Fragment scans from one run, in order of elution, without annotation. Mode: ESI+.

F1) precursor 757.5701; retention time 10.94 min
MZ	relative abundance
147.1157	11
161.1301	8
193.0785	12
225.1407	20
369.1629	36
369.3494	9
370.1641	8
377.2200	11
387.1717	100
388.1785	23
389.2235	58
390.2279	23
391.2129	29
393.2220	19
754.5691	12
755.5098	37
755.6193	11
757.5706	56

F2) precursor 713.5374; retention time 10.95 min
MZ	relative abundance
147.1145	6
275.1209	36
335.1798	56
336.1792	6
343.1506	11
345.1714	16
346.1673	6
347.1458	6
347.1816	11
349.1946	47
350.1988	11
361.1610	6
361.2318	100
362.2316	16
369.3531	9
643.4669	25
644.4703	15
713.5385	67

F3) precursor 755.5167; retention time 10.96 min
MZ	relative abundance
175.1456	6
369.1639	30
369.3364	9
370.3564	6
377.2273	10
383.1780	7
383.2052	7
384.2162	7
387.1703	100
388.1765	20
389.2270	31
390.2228	16
391.2186	17
391.2517	8
751.5251	9
752.5400	8
753.5114	9
755.5175	39

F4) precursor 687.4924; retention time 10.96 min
MZ	relative abundance
175.1452	5
184.0720	4
193.0822	11
318.1638	6
319.1494	100
320.0996	3
320.1534	18
321.1676	40
322.1696	8
323.1804	7
334.1992	8
335.1775	4
684.4973	6
684.6210	4
685.3796	5
685.4361	17
685.5969	5
687.4905	39

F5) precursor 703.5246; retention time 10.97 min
MZ	relative abundance
184.0721	26
333.1655	19
334.1651	3
335.1804	100
336.1839	18
337.1924	3
701.5113	12
703.5231	55

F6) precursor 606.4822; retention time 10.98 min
MZ	relative abundance
237.1084	18
238.1401	100
239.1427	13
606.4813	27

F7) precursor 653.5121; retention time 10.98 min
MZ	relative abundance
253.1401	6
254.1438	3
269.1721	3
282.1720	8
283.1519	18
284.1518	4
285.1647	100
286.1705	16
299.1809	6
369.3430	2
651.4965	14
653.5108	62

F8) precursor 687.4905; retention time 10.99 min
MZ	relative abundance
184.0722	7
193.0823	11
317.1758	8
318.1621	7
319.1511	100
320.1600	24
321.1663	37
322.1725	10
323.1820	10
334.1863	5
369.3628	6
616.5650	8
684.6720	9
685.4241	25
685.5222	9
685.6281	10
685.6712	7
687.4962	33

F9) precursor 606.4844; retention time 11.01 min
MZ	relative abundance
237.1102	11
238.1398	100
239.1411	13
606.4766	21

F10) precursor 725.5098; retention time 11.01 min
MZ	relative abundance
147.1161	4
161.1328	7
175.1502	3
339.1519	29
340.1556	5
349.1984	5
353.1875	4
357.1616	100
358.1682	21
359.1639	3
369.3474	8
370.3521	4
542.4868	8
656.6010	3
666.4837	6
667.4871	3
722.5420	4
725.5121	22

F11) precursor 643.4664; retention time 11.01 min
MZ	relative abundance
121.0980	7
135.1170	5
147.1166	8
161.1291	6
175.1480	9
243.2138	5
257.2231	5
260.2386	12
261.2462	5
274.1444	7
275.1201	100
276.1245	20
277.1374	22
287.2666	6
369.3392	11
370.3555	8
640.5986	6
641.6165	7

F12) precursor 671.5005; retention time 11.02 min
MZ	relative abundance
225.1427	5
303.1518	5
304.1584	3
305.1207	3
305.1739	6
307.1572	3
317.1708	2
319.1854	100
320.1398	3
320.1906	20
321.1772	4
606.4723	3
606.4999	3
668.5686	3
668.5988	3
669.5801	3
669.6480	3
671.4996	41

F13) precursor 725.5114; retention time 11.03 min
MZ	relative abundance
123.1149	2
135.1198	3
147.1176	5
149.1351	3
161.1339	4
175.1485	3
339.1531	28
340.1565	6
349.1976	4
353.1935	3
357.1628	100
358.1660	18
359.1678	3
369.3519	7
542.4924	6
666.4992	3
722.5538	2
725.5029	21

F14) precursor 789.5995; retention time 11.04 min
MZ	relative abundance
253.1390	49
254.1503	7
339.1567	9
341.2104	24
357.1660	43
367.3334	6
373.2309	13
405.2593	30
406.2635	10
419.2459	14
420.2414	8
421.2381	12
703.5226	7
725.5172	27
786.5814	13
786.6780	7
787.5812	94
789.5984	100

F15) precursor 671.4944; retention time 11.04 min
MZ	relative abundance
225.1454	6
238.1409	6
302.1290	4
303.1572	11
305.1436	9
305.1633	7
306.1879	5
307.1601	6
319.1363	12
319.1866	100
320.0158	4
320.1559	5
320.1910	25
353.3318	5
606.5004	5
668.5835	13
669.5853	6
671.5029	53

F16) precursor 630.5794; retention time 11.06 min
MZ	relative abundance
223.1226	4
236.2206	5
250.2565	7
252.1496	8
265.1447	5
544.5813	3
627.5636	4
628.6025	4
630.5725	100

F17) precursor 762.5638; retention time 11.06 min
MZ	relative abundance
176.0662	9
193.0848	8
225.1396	22
335.1843	13
367.3387	10
369.3512	13
370.3473	9
377.2339	20
378.2420	9
392.2016	17
393.2137	41
394.2166	97
395.2166	25
630.5817	8
635.4548	15
759.5598	20
760.5428	18
762.5627	100

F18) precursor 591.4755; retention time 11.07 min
MZ	relative abundance
95.0838	4
147.1129	2
149.1232	3
179.1026	3
216.9205	2
221.1133	2
223.0646	3
223.0891	7
223.1285	100
224.1352	19
225.1005	7
236.2321	3
237.2208	2
264.2655	3
346.3156	2
560.5047	2
589.4033	2
591.4724	28

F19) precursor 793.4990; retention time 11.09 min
MZ	relative abundance
175.1440	3
253.1332	8
254.1458	4
339.1551	14
340.1563	5
357.1615	100
358.1662	18
369.3399	9
542.4846	3
666.4758	6
725.3533	3
725.5104	54
726.5114	32
727.5137	9
789.5958	13
790.4575	4
790.5915	13
791.5745	9

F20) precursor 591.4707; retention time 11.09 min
MZ	relative abundance
109.1044	3
121.1056	3
173.1417	2
175.1501	4
219.1920	2
223.1288	100
224.1298	11
225.1176	4
236.2018	3
236.2338	6
237.2256	4
244.1947	2
250.2540	5
264.2623	5
268.2542	3
326.3412	3
588.5377	3
591.4723	24

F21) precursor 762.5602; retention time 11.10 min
MZ	relative abundance
176.0679	8
209.1173	14
267.1159	7
375.2183	7
377.2296	16
392.1972	8
393.1843	10
393.2231	20
394.1704	11
394.2177	100
395.2229	18
630.5706	11
635.4636	8
759.5130	8
759.5575	15
760.5538	20
760.5880	19
762.5679	78

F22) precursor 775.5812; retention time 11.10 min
MZ	relative abundance
225.1488	8
374.1894	13
375.1961	8
376.2367	10
391.2130	6
391.2515	11
404.2183	10
405.2581	82
406.2250	28
407.2359	35
408.2234	11
742.5358	14
771.5537	6
771.5888	6
772.5684	21
773.4508	10
773.6005	100
775.5832	78

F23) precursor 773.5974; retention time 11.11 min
MZ	relative abundance
369.3494	5
374.1892	19
375.2058	7
391.2104	9
391.2410	7
402.2158	7
403.2156	10
404.2403	11
405.2597	91
406.2241	26
406.2629	27
407.2334	20
408.2273	8
742.5352	10
743.5325	5
770.5726	13
771.5702	27
773.5980	100

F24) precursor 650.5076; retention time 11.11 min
MZ	relative abundance
279.1454	4
280.1583	3
282.1673	100
283.1638	20
285.1616	4
369.3542	2
648.5013	3
650.5097	36

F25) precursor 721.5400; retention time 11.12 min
MZ	relative abundance
161.1329	8
282.1744	5
339.1502	38
350.1885	7
351.1851	5
352.1979	11
353.1913	95
354.1944	22
357.1629	100
369.3495	13
542.4894	6
656.6144	5
666.4837	8
718.5486	5
718.5688	6
718.6197	5
719.5454	8
721.5375	85

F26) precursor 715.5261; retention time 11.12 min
MZ	relative abundance
137.1297	8
282.1694	20
333.1635	17
334.1752	8
334.2032	10
335.1794	98
336.1872	18
347.1861	12
348.2076	8
349.1956	100
350.2028	28
350.2654	8
361.2314	92
362.2308	20
713.5156	48
713.5458	50
713.6140	11
715.5238	98

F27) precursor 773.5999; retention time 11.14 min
MZ	relative abundance
225.1496	4
369.3527	4
374.1856	16
389.2689	5
391.2456	7
401.2212	4
402.2126	5
403.2357	6
404.2442	6
405.2599	100
406.2593	28
407.2399	17
408.2510	6
742.5270	12
743.5461	7
770.5770	8
771.5740	18
773.6053	86

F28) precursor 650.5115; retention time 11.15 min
MZ	relative abundance
279.1595	2
280.1531	3
282.0815	4
282.1665	100
283.1618	20
284.1680	3
285.1589	5
650.5092	37

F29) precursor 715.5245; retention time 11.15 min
MZ	relative abundance
282.1650	6
333.1713	9
335.1799	47
336.1880	7
337.1989	7
343.1574	6
347.1607	8
347.2030	7
349.1193	7
349.1974	100
349.2840	6
350.1958	29
351.2061	6
361.2305	34
362.2339	10
713.5343	34
713.6403	8
715.5278	82

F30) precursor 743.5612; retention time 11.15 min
MZ	relative abundance
349.1915	12
359.2157	18
364.2040	11
365.1918	35
372.2146	19
373.1956	15
374.2045	11
375.2141	36
376.2066	72
377.2257	79
377.3199	22
378.2257	23
379.2029	13
391.2443	71
392.2447	14
740.5717	12
741.5467	33
743.5593	100

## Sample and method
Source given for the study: animalia
Acquired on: maXis
Preparation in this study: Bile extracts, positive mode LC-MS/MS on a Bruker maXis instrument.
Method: positive mode LC-MS/MS, maXis
Material: intestine
Dataset: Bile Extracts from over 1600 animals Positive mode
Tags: Bile Acids, Animals, Bile Salts
Accession: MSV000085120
